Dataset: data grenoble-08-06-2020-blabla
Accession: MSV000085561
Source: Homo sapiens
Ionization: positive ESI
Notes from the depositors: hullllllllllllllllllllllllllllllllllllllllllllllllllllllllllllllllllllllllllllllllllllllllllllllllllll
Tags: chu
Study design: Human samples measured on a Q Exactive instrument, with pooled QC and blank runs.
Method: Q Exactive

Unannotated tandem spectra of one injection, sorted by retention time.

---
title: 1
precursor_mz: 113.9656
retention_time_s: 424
mz_array: [113.9657,108.9599,104.0835,100.0074,96.0826,91.0028,90.9495,86.0731,86.0618,83.0873,72.9388,72.0461,69.0715,68.0512]
intensity_array: [11,8,20,11,10,29,33,100,15,8,64,12,9,71]

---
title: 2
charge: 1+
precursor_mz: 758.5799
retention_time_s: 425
mz_array: [758.5786,184.0759,125.0017,86.0982,60.0824]
intensity_array: [57,100,24,35,8]

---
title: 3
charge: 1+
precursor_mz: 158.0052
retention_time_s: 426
mz_array: [148.0204,130.0098,125.0044,120.0256,112.1139,106.9938,97.0094,78.9988]
intensity_array: [14,5,100,5,4,25,44,12]

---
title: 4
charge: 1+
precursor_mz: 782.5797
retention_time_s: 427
mz_array: [782.5785,184.0759,146.9840,125.0017,86.0982,71.0746,60.0824]
intensity_array: [77,100,4,27,45,5,9]

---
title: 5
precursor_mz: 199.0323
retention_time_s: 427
mz_array: [176.0158,158.0051,148.0205,146.9633,130.0099,128.9526,125.0044,106.9938,100.0775,97.0094,83.0872,78.9988,74.0982,55.9360]
intensity_array: [37,43,9,7,5,9,100,41,12,23,5,10,35,5]

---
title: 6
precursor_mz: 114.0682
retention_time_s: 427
mz_array: [114.0681,108.9601,104.0838,100.0078,96.0462,91.0029,90.9495,86.0731,72.9388,72.0826,72.0460,69.0717,69.0352,68.0511]
intensity_array: [100,1,2,1,1,3,4,11,8,1,2,1,1,8]

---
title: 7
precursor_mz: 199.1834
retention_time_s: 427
mz_array: [199.1834,176.9744,176.0159,158.9636,158.0051,153.9580,146.9634,135.9473,128.9527,125.0045,106.9938,97.0095,74.0982,55.9360]
intensity_array: [14,10,34,15,39,10,28,11,28,100,36,22,32,19]

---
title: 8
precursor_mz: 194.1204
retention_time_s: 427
mz_array: [194.1203,170.9749,141.9722,138.0680,135.0460,107.0511,58.0668]
intensity_array: [100,8,7,3,64,8,20]

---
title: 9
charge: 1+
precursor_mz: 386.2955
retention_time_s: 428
mz_array: [386.2951,183.1769,165.1662,144.1040,123.1188,109.1031,97.1030,95.0874,85.0302,83.0873,81.0717,67.0559,60.0824,55.0558]
intensity_array: [100,7,8,4,6,29,5,46,9,12,15,15,11,7]

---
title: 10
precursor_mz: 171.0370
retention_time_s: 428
mz_array: [171.0369,148.9790,148.0205,130.9683,130.0098,125.9628,120.0255,107.9523,97.0094,89.0727,83.0872,78.9987,72.0461,55.0559]
intensity_array: [10,27,100,8,41,5,42,4,82,63,15,14,56,10]

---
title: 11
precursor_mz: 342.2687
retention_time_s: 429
mz_array: [342.2684,85.0302,60.0824]
intensity_array: [72,100,10]

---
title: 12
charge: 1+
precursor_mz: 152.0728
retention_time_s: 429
mz_array: [152.0727,138.9820,133.9768,115.9661,111.0458,111.0221,110.0619,100.0161,97.0113,88.0061]
intensity_array: [100,3,5,7,4,25,81,5,28,36]

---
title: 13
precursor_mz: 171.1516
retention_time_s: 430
mz_array: [171.1515,148.9790,148.0205,130.9684,130.0098,125.9629,120.0255,107.9522,97.0094,89.0727,83.0873,78.9988,72.0461,55.0558]
intensity_array: [99,41,100,13,41,11,48,7,91,63,14,17,55,10]

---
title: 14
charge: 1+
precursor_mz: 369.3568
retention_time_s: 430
mz_array: [369.3565,161.1348,147.1188,135.1189,133.1030,119.0874,109.1031,107.0874,105.0717,95.0873,93.0716,83.0874,81.0716,69.0716]
intensity_array: [100,15,24,13,8,7,16,7,11,19,8,9,20,8]

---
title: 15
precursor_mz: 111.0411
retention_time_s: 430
mz_array: [106.0166,100.0135,99.0153,97.0114,96.0111,88.0060,87.0059,83.0621,79.0006,78.0006,68.0512]
intensity_array: [6,5,14,86,8,100,52,7,5,5,5]

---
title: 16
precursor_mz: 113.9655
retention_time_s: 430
mz_array: [113.9655,108.9603,104.0837,100.0076,96.0827,91.0025,90.9493,86.0731,86.0618,83.0875,72.9388,72.0461,69.0715,68.0512]
intensity_array: [21,11,25,9,7,33,31,100,13,8,96,17,13,70]

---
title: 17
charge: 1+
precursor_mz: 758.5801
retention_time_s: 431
mz_array: [758.5790,184.0759,125.0017,86.0982,60.0824]
intensity_array: [58,100,25,36,8]

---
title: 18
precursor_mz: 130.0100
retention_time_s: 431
mz_array: [120.0254,108.0246,97.0094,85.0086,84.0825,84.0461,78.9988]
intensity_array: [36,6,100,7,57,42,12]

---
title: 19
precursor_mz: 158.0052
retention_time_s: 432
mz_array: [148.0205,130.0099,125.0044,120.0255,112.1140,106.9938,97.0094,78.9987]
intensity_array: [14,5,100,5,4,27,43,11]

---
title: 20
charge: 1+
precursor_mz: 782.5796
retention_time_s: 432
mz_array: [782.5783,184.0759,125.0017,86.0982,71.0747,60.0824]
intensity_array: [69,100,27,42,4,9]

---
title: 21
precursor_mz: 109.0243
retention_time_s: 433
mz_array: [109.0244,98.0151,96.0109,95.0136,87.0058,86.0081,81.0716,78.0005,77.0028,74.9993,67.0559]
intensity_array: [4,10,8,13,64,100,4,5,8,4,9]

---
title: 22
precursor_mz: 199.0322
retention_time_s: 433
mz_array: [176.0158,158.9634,158.0050,148.0205,146.9635,130.0098,128.9528,125.0044,106.9938,100.0774,97.0094,78.9987,74.0981,55.9360]
intensity_array: [38,5,42,10,9,5,10,100,45,6,25,9,19,6]

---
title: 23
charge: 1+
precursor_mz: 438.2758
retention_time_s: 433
mz_array: [245.2143,227.2035,209.1928,191.1820,141.0201,135.1187,121.1031,109.1030,95.0873,95.0146,83.0873,81.0716,69.0716,57.0715]
intensity_array: [35,100,16,21,19,9,8,7,8,7,9,7,16,9]

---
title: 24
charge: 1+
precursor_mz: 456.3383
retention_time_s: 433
mz_array: [456.3378,277.2200,144.1039,135.1186,121.1030,107.0872,95.0873,93.0717,85.0302,83.0875,81.0716,79.0560,67.0559,60.0824]
intensity_array: [100,4,3,5,10,3,4,4,57,3,5,3,5,13]

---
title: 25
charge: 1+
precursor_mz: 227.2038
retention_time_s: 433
mz_array: [209.1927,191.1819,135.1187,121.1030,109.1030,97.1030,95.0873,93.0716,83.0873,81.0716,71.0872,69.0715,57.0715,55.0558]
intensity_array: [33,68,45,37,31,39,42,30,53,35,34,100,63,50]

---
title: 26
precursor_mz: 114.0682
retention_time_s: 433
mz_array: [114.0681,108.9601,104.0837,91.0029,90.9494,86.0731,86.0618,83.0872,72.9388,72.0824,72.0461,69.0715,68.0512,58.0669]
intensity_array: [100,1,2,3,5,10,2,1,9,1,2,1,7,1]

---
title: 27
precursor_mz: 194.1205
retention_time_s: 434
mz_array: [194.1203,170.9751,141.9723,135.0460,129.9808,111.9701,107.0511,58.0668]
intensity_array: [100,6,5,64,3,3,5,20]

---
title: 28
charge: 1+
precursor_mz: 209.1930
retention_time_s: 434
mz_array: [209.1928,191.1821,135.1188,121.1031,109.1031,107.0875,97.1030,95.0873,93.0717,83.0873,81.0716,69.0716,67.0559,55.0558]
intensity_array: [100,91,45,47,41,26,27,52,27,41,44,99,28,44]

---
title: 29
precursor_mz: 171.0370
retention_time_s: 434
mz_array: [171.0370,148.9791,148.0205,135.1191,130.9684,130.0099,120.0255,97.0094,89.0728,83.0874,78.9988,72.0461,69.0716,55.0558]
intensity_array: [10,21,100,5,9,42,47,88,71,18,14,60,9,12]

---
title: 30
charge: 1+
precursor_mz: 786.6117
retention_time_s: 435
mz_array: [786.6085,184.0759,125.0017,86.0982,60.0824]
intensity_array: [55,100,25,38,9]

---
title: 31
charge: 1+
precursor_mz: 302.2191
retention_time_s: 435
mz_array: [302.2181,285.1921,207.1772,189.1664,165.1661,133.1030,119.0874,109.1030,95.0874,83.0873,81.0716,69.0716,67.0559,55.0559]
intensity_array: [32,97,56,62,100,24,18,52,74,20,67,30,38,19]

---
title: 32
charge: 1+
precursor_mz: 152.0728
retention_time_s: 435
mz_array: [152.0728,133.9765,115.9660,111.0221,110.0619,100.0164,97.0114,88.0060,79.0005]
intensity_array: [100,7,9,27,90,4,37,42,5]

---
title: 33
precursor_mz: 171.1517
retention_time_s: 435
mz_array: [171.1516,148.9792,148.0205,130.9681,130.0098,125.9628,120.0255,107.9524,97.0094,89.0727,83.0873,78.9988,72.0461,55.0559]
intensity_array: [100,42,92,11,37,9,44,8,85,64,18,15,61,11]

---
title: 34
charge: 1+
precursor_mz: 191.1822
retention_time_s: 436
mz_array: [191.1819,167.9797,149.1344,139.9840,135.1186,121.1031,116.9680,109.1028,107.0873,105.9648,95.0873,93.0717,81.0716,79.0560]
intensity_array: [100,29,15,21,40,43,17,21,31,44,24,38,22,18]

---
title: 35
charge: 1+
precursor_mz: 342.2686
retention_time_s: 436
mz_array: [342.2683,85.0302,60.0824]
intensity_array: [68,100,10]

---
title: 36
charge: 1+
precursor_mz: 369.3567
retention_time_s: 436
mz_array: [369.3563,161.1348,147.1188,135.1186,123.1187,119.0874,109.1031,107.0874,105.0717,95.0873,83.0872,81.0716,69.0716,67.0559]
intensity_array: [100,16,22,13,7,8,16,9,10,19,8,19,8,8]

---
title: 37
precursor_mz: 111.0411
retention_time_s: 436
mz_array: [106.0167,100.0133,99.0150,97.0114,96.0109,88.0060,87.0058,83.0621,82.0541,79.0009,78.0004,68.0511]
intensity_array: [5,5,13,88,5,100,54,8,5,5,4,4]

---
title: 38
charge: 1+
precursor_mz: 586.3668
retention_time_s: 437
mz_array: [586.3674,569.3394,551.3294,533.3180,375.2943,357.2835,161.1346,147.1187,141.0202,135.1186,133.1030,107.0874,95.0874,81.0717]
intensity_array: [21,19,12,40,28,100,15,14,16,16,13,13,17,18]

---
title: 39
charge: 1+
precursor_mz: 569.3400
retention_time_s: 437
mz_array: [533.3182,375.2944,357.2834,201.1665,147.1188,141.0199,135.1184,133.1031,121.1033,109.1029,107.0875,95.0873,93.0718,81.0716]
intensity_array: [30,24,100,8,10,12,12,8,9,8,8,12,9,13]

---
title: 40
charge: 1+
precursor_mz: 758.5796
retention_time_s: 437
mz_array: [758.5785,184.0759,125.0017,86.0982,60.0824]
intensity_array: [65,100,24,37,8]

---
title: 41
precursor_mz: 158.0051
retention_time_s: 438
mz_array: [148.0205,130.0097,125.0044,120.0254,112.1139,106.9938,97.0094,78.9988]
intensity_array: [13,5,100,5,5,26,43,12]

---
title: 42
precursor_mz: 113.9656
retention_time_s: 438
mz_array: [113.9657,108.9599,104.0835,100.0081,91.0026,90.9495,86.0731,83.0872,79.0560,72.9388,72.0823,72.0460,69.0714,68.0512]
intensity_array: [23,13,20,14,26,54,88,11,7,100,8,12,11,64]

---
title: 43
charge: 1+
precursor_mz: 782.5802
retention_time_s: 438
mz_array: [782.5785,184.0759,146.9840,125.0017,86.0982,71.0747,60.0824]
intensity_array: [71,100,4,24,41,5,8]

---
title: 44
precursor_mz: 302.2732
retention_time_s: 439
mz_array: [302.2730,285.1914,256.2671,230.2513,189.1665,165.1658,112.1013,102.0933,95.0872,88.0775,81.0716,73.0302,70.0667,57.0716]
intensity_array: [100,6,15,10,4,5,4,4,4,9,4,15,7,5]

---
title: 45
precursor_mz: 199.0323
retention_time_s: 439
mz_array: [176.0159,158.9638,158.0051,148.0204,146.9633,130.0097,128.9526,125.0045,106.9938,100.0776,97.0095,78.9988,74.0982,55.9360]
intensity_array: [39,5,45,10,7,5,9,100,40,6,23,9,19,6]

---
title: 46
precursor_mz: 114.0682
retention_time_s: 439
mz_array: [114.0681,104.0836,100.0078,96.0827,96.0465,91.0028,90.9494,86.0731,86.0618,72.9389,72.0460,70.0667,69.0716,68.0512]
intensity_array: [100,3,1,1,1,4,5,11,2,13,2,1,1,7]

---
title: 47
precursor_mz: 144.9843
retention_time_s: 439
mz_array: [144.9842,127.0410,122.0210,121.9681,103.9575,99.0459,93.0383,81.0352,71.0509,62.9307,57.0350,53.0401]
intensity_array: [18,20,5,100,6,79,7,7,19,24,5,5]

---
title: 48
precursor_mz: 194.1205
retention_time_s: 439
mz_array: [194.1203,170.9752,141.9721,135.0460,111.9702,107.0510,58.0668]
intensity_array: [100,6,6,63,3,7,21]

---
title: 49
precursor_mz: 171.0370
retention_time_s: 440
mz_array: [171.0370,148.9792,148.0205,130.9685,130.0099,120.0256,97.0095,89.9417,89.0728,84.0461,83.0874,78.9988,72.0461,55.0558]
intensity_array: [10,21,100,7,39,50,90,6,68,4,17,17,60,9]

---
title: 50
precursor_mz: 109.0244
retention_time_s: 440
mz_array: [109.0242,98.0153,96.0109,95.0136,87.0058,86.0082,78.0005,77.0028,74.9994,67.0560]
intensity_array: [5,13,6,12,47,100,5,9,5,7]

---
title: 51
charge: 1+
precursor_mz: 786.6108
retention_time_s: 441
mz_array: [786.6085,184.0759,125.0018,86.0982,71.0748,60.0824]
intensity_array: [63,100,23,40,4,9]

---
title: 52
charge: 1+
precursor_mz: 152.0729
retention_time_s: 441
mz_array: [152.0728,138.9819,134.0621,133.9767,115.9660,111.0221,110.0620,100.0161,97.0114,88.0061,79.0005]
intensity_array: [100,5,4,7,11,37,88,6,41,51,4]

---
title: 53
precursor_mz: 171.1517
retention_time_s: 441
mz_array: [171.1516,148.9791,148.0205,130.9683,130.0098,125.9630,120.0255,97.0095,89.9417,89.0728,83.0873,78.9988,72.0461,55.0559]
intensity_array: [97,42,100,14,40,9,44,90,9,63,15,16,55,14]

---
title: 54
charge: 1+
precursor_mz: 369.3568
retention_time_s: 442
mz_array: [369.3563,161.1347,147.1188,135.1186,133.1031,119.0874,109.1030,107.0875,105.0716,95.0874,93.0716,83.0874,81.0716,67.0559]
intensity_array: [100,18,23,12,8,8,17,9,11,23,9,9,23,9]

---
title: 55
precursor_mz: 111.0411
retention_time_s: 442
mz_array: [106.0168,99.0154,97.0114,96.0110,89.0038,88.0060,87.0058,83.0622,79.0004,68.0512]
intensity_array: [7,12,72,7,5,100,47,5,5,4]

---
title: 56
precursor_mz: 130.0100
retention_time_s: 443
mz_array: [120.0255,108.0246,97.0095,85.0086,84.0826,84.0462,78.9988,56.0510]
intensity_array: [40,7,100,9,58,46,11,5]

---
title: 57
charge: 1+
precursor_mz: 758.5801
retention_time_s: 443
mz_array: [758.5792,184.0760,125.0018,86.0982,60.0824]
intensity_array: [59,100,23,37,8]

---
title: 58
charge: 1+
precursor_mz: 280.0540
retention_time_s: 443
mz_array: [146.0734,119.0623,106.0544,105.0466,96.0462,90.0356,79.0435]
intensity_array: [5,8,100,15,5,10,4]

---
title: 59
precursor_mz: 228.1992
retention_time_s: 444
mz_array: [204.9699,193.1616,186.9588,181.9532,175.1507,163.9425,146.9633,128.9527,109.1030,95.0874,83.0874,81.0717,67.0559,55.9360]
intensity_array: [31,28,68,100,48,70,52,43,45,83,38,48,35,62]

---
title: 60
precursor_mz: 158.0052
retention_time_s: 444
mz_array: [148.0205,130.0100,125.0045,120.0255,112.1139,106.9938,97.0095,78.9988]
intensity_array: [14,5,100,5,4,25,42,11]

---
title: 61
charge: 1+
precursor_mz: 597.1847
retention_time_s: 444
mz_array: [597.1843,499.1352,451.1657,436.1791,435.1722,391.1433,377.1647,376.1589,375.1506,363.1497,317.1437,284.1072,93.0591]
intensity_array: [100,27,4,3,70,4,5,7,5,3,4,4,4]

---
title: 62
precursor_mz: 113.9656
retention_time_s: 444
mz_array: [113.9655,108.9602,104.0837,100.0078,96.0826,91.0030,90.9495,86.0981,86.0731,86.0618,72.9389,72.0824,72.0460,68.0512]
intensity_array: [24,7,15,12,7,23,38,6,73,14,100,5,12,49]

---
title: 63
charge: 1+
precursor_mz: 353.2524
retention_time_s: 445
mz_array: [353.2528,233.1567,197.1355,173.1350,157.1032,145.1031,143.0876,133.1033,107.0875,105.0718,101.0616,93.0716,81.0717,55.0557]
intensity_array: [100,16,9,5,10,6,5,6,7,9,5,7,8,6]

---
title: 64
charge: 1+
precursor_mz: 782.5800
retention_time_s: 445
mz_array: [782.5787,184.0759,146.9839,125.0018,86.0983,71.0746,60.0824]
intensity_array: [74,100,4,24,44,5,10]

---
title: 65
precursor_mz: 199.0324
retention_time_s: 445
mz_array: [176.0158,158.9632,158.0051,148.0204,146.9635,130.0097,128.9527,125.0044,106.9938,100.0775,97.0094,78.9988,74.0982,55.9360]
intensity_array: [41,6,49,10,9,5,10,100,39,5,24,9,19,5]

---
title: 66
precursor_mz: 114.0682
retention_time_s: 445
mz_array: [114.0681,108.9603,104.0838,100.0079,96.0827,91.0028,90.9495,86.0731,86.0618,72.9389,72.0824,72.0460,69.0716,68.0511]
intensity_array: [100,2,3,2,1,4,6,11,2,13,1,2,1,7]

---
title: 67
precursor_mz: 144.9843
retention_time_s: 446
mz_array: [144.9843,127.0408,122.0211,121.9681,99.0459,85.0302,71.0508,62.9307,57.0351,53.0401]
intensity_array: [18,19,4,100,72,5,19,25,5,4]

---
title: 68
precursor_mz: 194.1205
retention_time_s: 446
mz_array: [194.1202,170.9753,149.0618,141.9723,135.0460,129.9803,111.9703,107.0510,58.0667]
intensity_array: [100,5,3,6,63,3,4,7,20]

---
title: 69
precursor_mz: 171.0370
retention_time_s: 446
mz_array: [171.0366,148.9791,148.0206,130.9684,130.0098,125.9630,120.0255,107.9523,97.0095,89.0728,83.0874,78.9988,72.0461,55.0558]
intensity_array: [9,24,100,9,40,5,51,5,88,65,14,15,59,11]

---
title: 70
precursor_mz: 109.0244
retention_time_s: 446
mz_array: [98.0152,96.0112,95.0135,87.0058,86.0082,77.0028,74.9994,67.0558]
intensity_array: [10,9,14,46,100,6,4,6]

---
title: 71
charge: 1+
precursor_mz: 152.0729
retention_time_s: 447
mz_array: [152.0728,138.9821,133.9767,115.9661,111.0222,110.0620,106.0168,100.0161,97.0114,88.0061,79.0005]
intensity_array: [100,5,8,14,47,93,4,6,53,66,5]

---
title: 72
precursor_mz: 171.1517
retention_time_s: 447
mz_array: [171.1515,148.9791,148.0205,130.9682,130.0098,125.9629,120.0255,107.9522,97.0094,89.0728,83.0874,78.9988,72.0461,55.0558]
intensity_array: [100,42,93,13,37,11,44,9,87,67,18,13,62,11]

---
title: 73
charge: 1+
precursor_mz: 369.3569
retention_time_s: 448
mz_array: [369.3565,161.1347,147.1189,135.1189,133.1032,109.1032,105.0717,95.0874,86.0335,85.0302,83.0874,81.0717,69.0717,67.0560]
intensity_array: [100,16,25,13,9,19,10,20,16,65,9,21,10,12]

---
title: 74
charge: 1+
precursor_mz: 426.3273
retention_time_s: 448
mz_array: [426.3268,391.2892,373.2785,355.2678,245.1568,213.1667,199.1508,159.1191,145.1031,133.1031,119.0875,107.0874,105.0718,95.0873]
intensity_array: [53,10,71,100,7,11,8,10,9,7,8,8,8,7]

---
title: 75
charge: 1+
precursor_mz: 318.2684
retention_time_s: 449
mz_array: [318.2682,270.2458,246.2460,242.2507,228.2357,150.0781,146.0831,116.0724,104.0723,88.0772,73.0302,57.0715]
intensity_array: [100,12,3,3,3,4,3,6,4,3,73,7]

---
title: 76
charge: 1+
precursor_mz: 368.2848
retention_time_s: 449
mz_array: [368.2844,85.0302,81.0717,67.0560,60.0824]
intensity_array: [100,99,5,4,14]

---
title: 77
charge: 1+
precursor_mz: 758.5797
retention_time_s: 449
mz_array: [758.5789,184.0759,125.0017,86.0982,60.0824]
intensity_array: [63,100,22,39,8]

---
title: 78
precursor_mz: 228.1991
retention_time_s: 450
mz_array: [193.1615,186.9588,181.9533,175.1507,163.9425,146.9635,109.1031,97.1030,95.0874,83.0873,81.0716,67.0559,55.9360,55.0558]
intensity_array: [28,29,50,52,35,22,53,22,100,34,47,38,29,28]

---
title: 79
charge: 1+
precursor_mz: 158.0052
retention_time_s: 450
mz_array: [148.0205,130.0098,125.0044,120.0255,106.9938,97.0094,78.9988]
intensity_array: [14,5,100,5,26,45,11]

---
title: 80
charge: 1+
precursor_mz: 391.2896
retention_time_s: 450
mz_array: [391.2901,373.2780,355.2678,337.2570,213.1665,159.1191,147.1189,145.1032,133.1030,119.0877,107.0874,105.0718,93.0717,81.0718]
intensity_array: [24,32,100,8,15,10,7,8,10,10,11,9,9,7]

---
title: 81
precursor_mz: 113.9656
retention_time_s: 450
mz_array: [113.9658,108.9601,104.0839,100.0078,91.0028,90.9495,86.0731,72.9389,72.0823,72.0461,70.0665,69.0716,69.0350,68.0512]
intensity_array: [22,9,18,9,28,40,72,100,5,13,5,6,5,51]

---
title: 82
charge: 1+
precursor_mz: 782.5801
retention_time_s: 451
mz_array: [782.5790,184.0760,125.0018,86.0983,71.0747,60.0825]
intensity_array: [72,100,24,40,4,7]

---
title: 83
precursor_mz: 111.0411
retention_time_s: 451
mz_array: [106.0165,99.0153,97.0114,96.0112,88.0060,87.0058,83.0621]
intensity_array: [4,18,80,6,100,56,4]

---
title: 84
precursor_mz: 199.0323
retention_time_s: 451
mz_array: [176.0158,158.9634,158.0050,148.0206,146.9635,130.0101,128.9526,125.0044,106.9938,100.0776,97.0094,78.9987,74.0981,55.9361]
intensity_array: [41,6,45,9,8,5,8,100,42,6,25,9,20,5]

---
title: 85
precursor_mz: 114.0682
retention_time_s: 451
mz_array: [114.0681,108.9596,104.0837,100.0077,91.0027,90.9496,86.0981,86.0731,86.0618,72.9389,72.0460,70.0669,69.0716,68.0511]
intensity_array: [100,1,3,1,2,6,1,10,2,16,2,1,1,7]

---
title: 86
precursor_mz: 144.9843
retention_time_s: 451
mz_array: [144.9842,127.0409,121.9681,103.9576,99.0459,81.0352,71.0508,62.9307,53.0401]
intensity_array: [19,16,100,5,54,4,16,25,4]

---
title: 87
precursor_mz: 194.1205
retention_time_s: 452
mz_array: [194.1202,170.9752,141.9723,135.0460,129.9810,111.9700,107.0510,58.0668]
intensity_array: [100,6,5,72,3,6,7,23]

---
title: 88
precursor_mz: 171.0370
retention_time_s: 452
mz_array: [171.0367,148.9791,148.0205,130.9685,130.0098,120.0255,107.9520,102.0147,97.0094,89.0727,83.0873,78.9988,72.0461,55.0559]
intensity_array: [10,24,100,8,40,47,6,5,91,67,17,17,60,12]

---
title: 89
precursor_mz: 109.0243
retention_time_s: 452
mz_array: [109.0243,98.0153,96.0111,95.0135,87.0058,86.0082,78.0004,77.0027,74.9995,67.0559]
intensity_array: [5,9,6,13,47,100,6,8,5,5]

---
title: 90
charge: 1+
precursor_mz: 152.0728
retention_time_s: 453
mz_array: [152.0727,138.9821,133.9766,116.9738,115.9660,111.0221,110.0619,100.0161,97.0114,88.0060,79.0005]
intensity_array: [100,6,10,4,15,55,94,9,60,73,6]

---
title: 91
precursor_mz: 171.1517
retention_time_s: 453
mz_array: [171.1515,148.9791,148.0205,130.9684,130.0098,125.9629,120.0254,107.9523,97.0094,89.0727,83.0873,78.9988,72.0461,55.0559]
intensity_array: [100,43,96,13,39,10,47,9,81,64,15,14,55,10]
